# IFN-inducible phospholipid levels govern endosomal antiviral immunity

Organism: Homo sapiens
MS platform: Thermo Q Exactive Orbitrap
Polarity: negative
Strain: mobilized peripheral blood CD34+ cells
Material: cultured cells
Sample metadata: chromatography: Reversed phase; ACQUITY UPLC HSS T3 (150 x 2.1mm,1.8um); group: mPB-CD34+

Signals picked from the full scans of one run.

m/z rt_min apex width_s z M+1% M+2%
163.840 8.98 4.3e3 14 - - -
786.533 9.00 2.6e4 203 - - -
471.334 9.00 6.2e3 7 - - -
223.134 9.00 6.0e3 5 - - -
599.252 9.00 5.9e3 35 - - -
495.141 9.00 5.5e3 6 - - -
874.656 9.00 5.5e3 27 - - -
255.161 9.01 6.0e3 40 - - -
792.608 9.01 5.1e3 14 - - -
511.148 9.01 4.0e3 6 - - -
325.169 9.02 5.4e3 7 - - -
849.601 9.02 5.3e3 4 - - -
742.542 9.02 5.1e3 9 - - -
285.208 9.02 4.5e3 4 - - -
250.146 9.03 9.3e3 16 - - -
481.125 9.03 5.5e3 4 - - -
224.933 9.03 4.6e3 10 - - -
200.137 9.03 4.3e3 4 - - -
480.312 9.04 2.3e4 4 - - -
778.600 9.04 8.6e3 32 - - -
831.634 9.04 5.9e3 8 - - -
325.312 9.04 5.8e3 7 - - -
181.098 9.04 5.2e3 6 - - -
420.325 9.04 4.4e3 7 - - -
389.293 9.05 3.5e4 4 1 21 -
455.252 9.05 1.2e4 105 - - -
541.307 9.05 5.9e3 16 - - -
158.082 9.05 4.9e3 17 - - -
714.547 9.06 1.0e4 117 - - -
872.641 9.06 4.9e3 15 - - -
774.532 9.06 4.8e3 23 - - -
218.007 9.06 4.1e3 10 - - -
838.560 9.08 4.9e3 13 - - -
461.099 9.09 1.3e4 10 - - -
449.271 9.09 1.1e4 8 - - -
309.281 9.09 5.0e3 11 - - -
266.152 9.09 4.9e3 22 - - -
473.172 9.12 3.4e4 20 1 50 -
422.216 9.12 3.4e4 5 - - -
657.373 9.12 3.3e4 5 - - -
